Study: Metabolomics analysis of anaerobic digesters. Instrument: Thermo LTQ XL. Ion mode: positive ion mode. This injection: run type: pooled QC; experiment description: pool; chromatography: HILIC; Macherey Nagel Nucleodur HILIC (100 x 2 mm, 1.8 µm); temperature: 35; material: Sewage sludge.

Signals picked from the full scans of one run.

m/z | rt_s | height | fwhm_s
277.104 | 990 | 9.1e3 | 35
155.154 | 990 | 8.7e3 | 8
165.109 | 990 | 1.4e5 | 4
204.141 | 990 | 1.3e4 | 25
568.331 | 990 | 1.2e4 | 15
207.159 | 990 | 9.0e3 | 6
218.974 | 990 | 8.7e3 | 20
104.992 | 991 | 2.4e4 | 26
243.287 | 991 | 1.3e4 | 21
164.120 | 991 | 1.1e4 | 15
158.996 | 992 | 3.3e5 | 10
287.116 | 992 | 6.4e4 | 28
81.988 | 992 | 5.7e4 | 59
117.113 | 992 | 2.6e4 | 15
320.978 | 993 | 8.5e3 | 10
455.347 | 994 | 1.1e4 | 26
87.091 | 995 | 8.6e4 | 38
200.019 | 995 | 3.0e4 | 13
183.061 | 995 | 1.5e4 | 36
524.305 | 995 | 1.1e4 | 53
267.172 | 995 | 1.1e4 | 6
436.944 | 995 | 9.6e3 | 24
167.964 | 995 | 8.9e3 | 20
223.010 | 995 | 8.4e3 | 15
200.028 | 996 | 2.7e4 | 4
241.529 | 996 | 1.0e4 | 16
144.982 | 997 | 3.9e4 | 83
240.015 | 997 | 1.3e4 | 29
194.615 | 997 | 8.5e3 | 14
166.113 | 998 | 1.0e4 | 6
98.975 | 999 | 2.3e4 | 10
104.992 | 999 | 2.1e4 | 19
325.073 | 999 | 1.5e4 | 12
277.477 | 999 | 1.2e4 | 26
90.525 | 999 | 1.1e4 | 19
261.130 | 999 | 8.2e3 | 14
168.122 | 1001 | 8.9e3 | 6
158.996 | 1002 | 3.5e5 | 18
200.019 | 1003 | 3.0e4 | 25
199.001 | 1003 | 1.6e4 | 23
139.991 | 1003 | 1.2e4 | 20
200.032 | 1003 | 1.0e4 | 22
104.107 | 1004 | 1.5e4 | 10
480.280 | 1004 | 1.1e4 | 11
158.985 | 1006 | 1.8e4 | 18
158.983 | 1006 | 1.5e4 | 20
568.331 | 1006 | 1.1e4 | 8
155.154 | 1006 | 1.0e4 | 31
286.107 | 1006 | 9.7e3 | 12
287.116 | 1006 | 6.8e4 | 7
256.951 | 1006 | 1.6e4 | 9
151.096 | 1006 | 1.4e4 | 35
164.140 | 1006 | 1.0e4 | 20
98.975 | 1007 | 2.1e4 | 13
307.488 | 1007 | 1.4e4 | 5
124.087 | 1007 | 1.2e4 | 21
109.076 | 1007 | 1.1e4 | 14
158.002 | 1007 | 1.0e4 | 12
164.080 | 1008 | 1.2e4 | 21
61.047 | 1009 | 1.4e4 | 29
83.060 | 1010 | 1.1e4 | 13
218.974 | 1010 | 8.3e3 | 9
419.276 | 1011 | 2.5e4 | 62
200.028 | 1011 | 1.9e4 | 17
258.971 | 1011 | 9.1e3 | 5
317.989 | 1011 | 8.6e3 | 17
208.990 | 1011 | 8.1e3 | 18
325.073 | 1012 | 1.8e4 | 21
277.477 | 1012 | 8.5e3 | 7
158.012 | 1013 | 1.6e5 | 11
104.992 | 1013 | 2.0e4 | 20
344.167 | 1013 | 1.7e4 | 7
164.106 | 1014 | 4.0e4 | 12
166.112 | 1014 | 1.1e4 | 19
158.996 | 1015 | 2.8e5 | 21
206.991 | 1015 | 1.5e4 | 76
168.122 | 1015 | 9.6e3 | 4
181.979 | 1015 | 8.1e3 | 7
287.116 | 1016 | 6.6e4 | 9
267.172 | 1016 | 8.9e3 | 9
96.921 | 1017 | 1.4e4 | 27
165.965 | 1017 | 1.4e4 | 86
109.076 | 1017 | 8.2e3 | 6
202.027 | 1019 | 1.4e4 | 47
200.031 | 1019 | 1.0e4 | 6
207.159 | 1019 | 9.2e3 | 8
139.991 | 1020 | 1.2e4 | 14
241.528 | 1020 | 9.8e3 | 9
242.087 | 1020 | 9.7e3 | 11
655.382 | 1020 | 9.7e3 | 11
200.013 | 1020 | 9.0e3 | 11
181.028 | 1021 | 4.3e5 | 4
590.425 | 1021 | 1.5e4 | 50
321.131 | 1022 | 1.2e4 | 5
166.114 | 1022 | 1.0e4 | 24
168.123 | 1022 | 9.3e3 | 6
112.895 | 1023 | 2.2e4 | 37
158.985 | 1023 | 2.1e4 | 5
411.322 | 1023 | 8.9e3 | 8
150.094 | 1023 | 8.2e3 | 21
158.012 | 1023 | 1.5e5 | 61
166.106 | 1023 | 1.1e5 | 125
146.980 | 1023 | 2.2e4 | 30
358.012 | 1023 | 1.4e4 | 13
202.019 | 1023 | 1.2e4 | 23
167.964 | 1023 | 1.2e4 | 28
105.042 | 1024 | 1.7e4 | 8
164.106 | 1025 | 4.8e4 | 7
200.042 | 1025 | 1.0e4 | 17
455.347 | 1026 | 1.4e4 | 28
326.067 | 1026 | 1.3e4 | 27
104.992 | 1027 | 1.2e4 | 8
286.121 | 1027 | 9.6e3 | 15
163.132 | 1027 | 8.8e3 | 11
139.988 | 1027 | 8.2e3 | 6
165.050 | 1028 | 1.1e4 | 18
193.143 | 1029 | 1.1e4 | 16
197.955 | 1029 | 1.1e4 | 22
204.995 | 1030 | 2.5e4 | 36
158.986 | 1030 | 1.4e4 | 14
241.528 | 1030 | 1.1e4 | 12
200.019 | 1031 | 2.6e4 | 4
114.893 | 1031 | 9.2e3 | 37
79.991 | 1031 | 1.5e4 | 12
139.990 | 1031 | 1.1e4 | 28
524.305 | 1031 | 1.0e4 | 38
123.093 | 1031 | 9.3e3 | 4
325.072 | 1032 | 1.9e4 | 46
80.993 | 1032 | 1.1e4 | 36
208.990 | 1032 | 9.2e3 | 17
268.102 | 1032 | 9.1e3 | 9
612.357 | 1032 | 8.4e3 | 7
503.377 | 1033 | 9.2e3 | 16
164.120 | 1034 | 1.4e4 | 12
143.994 | 1034 | 1.1e4 | 38
256.950 | 1034 | 9.3e3 | 10
87.091 | 1035 | 3.3e4 | 9
77.071 | 1035 | 3.0e4 | 29
59.047 | 1035 | 9.9e3 | 169
321.130 | 1035 | 9.1e3 | 14
166.114 | 1037 | 1.2e4 | 7
109.076 | 1037 | 1.0e4 | 21
105.042 | 1038 | 1.5e4 | 8
114.091 | 1038 | 1.1e4 | 12
200.042 | 1038 | 9.3e3 | 15
164.106 | 1039 | 4.3e4 | 4
114.091 | 1039 | 2.1e4 | 21
83.060 | 1039 | 1.0e4 | 8
165.050 | 1039 | 9.3e3 | 12
274.274 | 1039 | 9.0e3 | 12
199.180 | 1039 | 8.5e3 | 5
158.996 | 1039 | 2.1e5 | 13
164.116 | 1039 | 1.9e4 | 12
261.131 | 1040 | 1.1e4 | 7
124.086 | 1040 | 9.9e3 | 22
286.106 | 1041 | 8.9e3 | 26
480.279 | 1041 | 8.8e3 | 11
356.472 | 1042 | 1.1e4 | 12
159.999 | 1042 | 8.4e3 | 6
112.895 | 1043 | 2.5e4 | 44
98.975 | 1043 | 2.0e4 | 4
414.954 | 1043 | 1.7e4 | 12
317.989 | 1043 | 9.8e3 | 40
420.280 | 1043 | 8.4e3 | 16
183.061 | 1043 | 8.2e3 | 27
146.093 | 1044 | 1.8e4 | 4
105.042 | 1044 | 1.6e4 | 14
164.099 | 1044 | 1.2e4 | 14
146.099 | 1045 | 9.8e3 | 14
277.104 | 1045 | 9.4e3 | 20
200.019 | 1047 | 2.3e4 | 25
164.079 | 1048 | 9.5e3 | 33
256.952 | 1048 | 8.8e3 | 17
60.057 | 1048 | 8.8e3 | 5
199.180 | 1048 | 8.2e3 | 12
104.992 | 1048 | 1.4e4 | 4
321.131 | 1048 | 8.5e3 | 16
101.071 | 1049 | 4.6e4 | 10
98.975 | 1049 | 2.1e4 | 18
158.985 | 1049 | 1.5e4 | 21
242.087 | 1049 | 1.1e4 | 21
139.992 | 1049 | 8.5e3 | 34
204.141 | 1050 | 1.3e4 | 10
256.939 | 1050 | 1.3e4 | 14
164.140 | 1050 | 1.1e4 | 34
139.990 | 1050 | 1.0e4 | 56
240.015 | 1051 | 1.1e4 | 31
165.116 | 1051 | 9.9e3 | 9
307.488 | 1051 | 8.3e3 | 18
358.367 | 1051 | 8.2e3 | 14
268.097 | 1052 | 2.6e4 | 4
267.171 | 1052 | 1.0e4 | 12
200.014 | 1052 | 9.2e3 | 8
568.331 | 1052 | 8.8e3 | 12
655.379 | 1052 | 8.2e3 | 5
287.116 | 1053 | 8.0e4 | 37
419.278 | 1053 | 1.4e4 | 7
104.107 | 1053 | 1.1e4 | 21
60.045 | 1053 | 1.0e4 | 8
109.076 | 1053 | 8.4e3 | 6
114.091 | 1054 | 1.8e4 | 23
64.015 | 1056 | 4.5e5 | 3
81.987 | 1056 | 4.6e4 | 21
192.141 | 1056 | 4.4e4 | 26
60.057 | 1056 | 8.2e3 | 23
287.116 | 1056 | 6.6e4 | 4
87.091 | 1056 | 2.5e4 | 23
262.981 | 1056 | 1.1e4 | 8
200.027 | 1057 | 2.2e4 | 44
96.921 | 1057 | 1.3e4 | 21
286.121 | 1057 | 1.1e4 | 22
286.106 | 1057 | 1.0e4 | 29
164.107 | 1058 | 4.9e4 | 20
200.042 | 1058 | 1.6e4 | 11
104.992 | 1058 | 1.5e4 | 11
197.955 | 1058 | 1.1e4 | 13
144.982 | 1059 | 3.6e4 | 64
200.019 | 1059 | 2.5e4 | 7
611.355 | 1060 | 2.4e4 | 34
218.996 | 1060 | 2.0e4 | 9
286.108 | 1060 | 1.4e4 | 12
105.042 | 1060 | 1.2e4 | 13
288.117 | 1060 | 9.1e3 | 23
168.122 | 1060 | 8.4e3 | 19
274.273 | 1062 | 1.4e4 | 29
177.007 | 1062 | 9.1e3 | 17
241.528 | 1063 | 8.6e3 | 13
158.985 | 1064 | 1.8e4 | 34
267.172 | 1064 | 1.3e4 | 5
69.044 | 1064 | 9.1e3 | 11
136.940 | 1065 | 1.5e5 | 126
200.028 | 1065 | 1.4e4 | 19
243.287 | 1065 | 1.3e4 | 29
155.154 | 1065 | 1.3e4 | 28
568.332 | 1065 | 1.1e4 | 14
112.895 | 1067 | 2.4e4 | 21
87.091 | 1067 | 2.0e4 | 25
166.114 | 1067 | 9.8e3 | 13
524.306 | 1068 | 1.5e4 | 37
325.073 | 1069 | 1.8e4 | 10
114.892 | 1069 | 1.0e4 | 23
411.321 | 1070 | 1.0e4 | 37
480.280 | 1070 | 8.1e3 | 22
181.028 | 1071 | 4.5e5 | 14
118.086 | 1071 | 1.6e4 | 6
200.018 | 1071 | 1.5e4 | 15
330.336 | 1071 | 1.1e4 | 93
167.963 | 1071 | 1.0e4 | 9
262.981 | 1071 | 9.0e3 | 12
217.104 | 1071 | 8.9e3 | 24
309.099 | 1071 | 8.8e3 | 9
158.996 | 1072 | 1.9e5 | 26
112.896 | 1072 | 2.0e4 | 5
60.057 | 1072 | 1.1e4 | 10
146.094 | 1075 | 1.9e4 | 11
114.892 | 1075 | 9.5e3 | 39
256.939 | 1076 | 1.2e4 | 19
164.106 | 1077 | 5.5e4 | 12
463.304 | 1077 | 1.8e4 | 7
206.991 | 1077 | 1.5e4 | 26
286.107 | 1077 | 1.3e4 | 10
199.001 | 1078 | 1.2e4 | 14
326.066 | 1078 | 1.1e4 | 18
79.991 | 1079 | 8.6e3 | 6
180.978 | 1080 | 5.7e4 | 44
146.093 | 1080 | 1.5e4 | 13
330.336 | 1080 | 1.1e4 | 17
144.982 | 1081 | 3.4e4 | 136
64.015 | 1081 | 4.5e5 | 11
59.061 | 1081 | 2.4e4 | 4
87.091 | 1081 | 1.3e4 | 6
117.113 | 1081 | 1.1e4 | 7
358.368 | 1081 | 9.5e3 | 15
223.005 | 1081 | 9.2e3 | 13
158.985 | 1083 | 1.3e4 | 18
220.020 | 1084 | 1.6e4 | 31
66.149 | 1084 | 1.0e4 | 29
105.042 | 1085 | 1.3e4 | 12
193.143 | 1085 | 1.0e4 | 15
139.991 | 1085 | 1.0e4 | 5
164.080 | 1085 | 9.8e3 | 12
118.086 | 1086 | 2.4e4 | 10
141.005 | 1086 | 1.3e4 | 24
64.015 | 1087 | 4.1e5 | 6
112.895 | 1087 | 1.8e4 | 13
153.090 | 1087 | 1.0e4 | 11
242.087 | 1087 | 1.0e4 | 40
287.116 | 1088 | 8.7e4 | 31
98.975 | 1088 | 1.5e4 | 10
200.028 | 1088 | 1.4e4 | 7
83.060 | 1088 | 1.1e4 | 56
256.939 | 1088 | 9.4e3 | 4
164.095 | 1088 | 9.2e3 | 16
199.001 | 1089 | 9.3e3 | 47
167.963 | 1089 | 9.0e3 | 6
114.091 | 1089 | 1.4e4 | 25
164.100 | 1089 | 1.2e4 | 6
256.949 | 1089 | 8.6e3 | 23
202.027 | 1090 | 1.1e4 | 58
124.086 | 1090 | 8.9e3 | 19
414.953 | 1091 | 2.0e4 | 23
298.994 | 1091 | 1.3e4 | 9
551.353 | 1091 | 1.3e4 | 5
87.091 | 1091 | 1.1e4 | 32
256.946 | 1091 | 9.2e3 | 10
165.109 | 1093 | 1.9e5 | 70
200.042 | 1093 | 9.8e3 | 11
140.001 | 1094 | 4.0e5 | 10
81.987 | 1094 | 4.3e4 | 21
286.106 | 1094 | 1.1e4 | 23
325.069 | 1094 | 1.1e4 | 4
219.037 | 1094 | 1.1e4 | 38
195.123 | 1094 | 9.0e3 | 11
199.180 | 1094 | 8.9e3 | 9
114.091 | 1095 | 2.0e4 | 11
200.028 | 1095 | 1.6e4 | 13
411.321 | 1095 | 1.0e4 | 21
112.895 | 1096 | 2.7e4 | 43
104.992 | 1096 | 1.9e4 | 29
98.975 | 1097 | 2.0e4 | 16
164.117 | 1097 | 2.0e4 | 6
325.072 | 1097 | 1.7e4 | 16
139.991 | 1097 | 1.1e4 | 26
166.115 | 1097 | 9.2e3 | 4
568.332 | 1097 | 9.0e3 | 16
64.015 | 1097 | 4.6e5 | 6
158.986 | 1097 | 1.9e4 | 12
164.079 | 1097 | 1.3e4 | 15
164.140 | 1097 | 9.8e3 | 15
208.990 | 1097 | 8.9e3 | 13
251.185 | 1097 | 8.5e3 | 5
261.130 | 1098 | 9.3e3 | 21
268.097 | 1099 | 2.0e4 | 13
288.117 | 1099 | 9.9e3 | 20
302.305 | 1099 | 9.6e3 | 19
193.143 | 1099 | 8.4e3 | 9
181.028 | 1100 | 4.2e5 | 23
178.125 | 1100 | 2.4e4 | 8
377.006 | 1100 | 1.2e4 | 14
480.280 | 1100 | 1.1e4 | 10
268.099 | 1100 | 9.5e3 | 11
358.367 | 1100 | 9.0e3 | 6
155.154 | 1100 | 8.8e3 | 21
199.180 | 1100 | 8.5e3 | 4
326.068 | 1101 | 8.3e3 | 8
118.086 | 1102 | 2.2e4 | 4
59.061 | 1102 | 1.4e4 | 8
551.354 | 1102 | 8.4e3 | 6
306.263 | 1102 | 8.1e3 | 10
277.477 | 1104 | 8.3e3 | 9
64.015 | 1105 | 4.3e5 | 9
164.106 | 1105 | 6.0e4 | 11
164.107 | 1105 | 5.7e4 | 18
200.019 | 1105 | 1.8e4 | 14
256.939 | 1105 | 8.8e3 | 13
325.072 | 1106 | 1.9e4 | 26
256.951 | 1106 | 1.0e4 | 13
435.250 | 1106 | 2.1e4 | 29
146.093 | 1106 | 2.0e4 | 6
104.992 | 1106 | 1.4e4 | 40
268.103 | 1106 | 1.3e4 | 38
568.331 | 1106 | 9.2e3 | 22
165.109 | 1108 | 1.6e5 | 10
77.071 | 1108 | 2.2e4 | 25
183.047 | 1108 | 1.6e4 | 11
194.610 | 1108 | 9.2e3 | 99
217.105 | 1108 | 8.9e3 | 8
105.042 | 1109 | 1.6e4 | 38
82.970 | 1109 | 1.2e4 | 142
158.012 | 1110 | 8.6e4 | 63
146.094 | 1110 | 1.8e4 | 20
326.067 | 1110 | 1.2e4 | 38
200.014 | 1110 | 9.3e3 | 11
289.113 | 1111 | 8.6e3 | 10
316.001 | 1112 | 1.5e4 | 24
124.086 | 1112 | 9.4e3 | 35
98.975 | 1114 | 1.6e4 | 17
146.099 | 1114 | 8.9e3 | 27
158.986 | 1115 | 9.5e3 | 10
277.104 | 1115 | 8.4e3 | 8
370.295 | 1116 | 1.6e4 | 14
104.107 | 1116 | 1.2e4 | 47
140.002 | 1117 | 3.7e5 | 7
165.109 | 1117 | 1.7e5 | 6
101.071 | 1117 | 6.2e4 | 11
286.107 | 1117 | 1.6e4 | 26
286.121 | 1117 | 1.4e4 | 17
358.012 | 1117 | 9.4e3 | 13
172.152 | 1117 | 9.0e3 | 10
114.091 | 1118 | 1.7e4 | 35
551.354 | 1118 | 8.7e3 | 11
109.076 | 1120 | 1.2e4 | 12
151.096 | 1122 | 1.2e4 | 30
524.304 | 1122 | 8.7e3 | 5
96.921 | 1123 | 1.3e4 | 15
59.061 | 1123 | 2.3e4 | 5
183.047 | 1123 | 1.3e4 | 37
414.321 | 1125 | 2.2e4 | 8
98.975 | 1125 | 1.4e4 | 10
306.264 | 1125 | 1.3e4 | 29
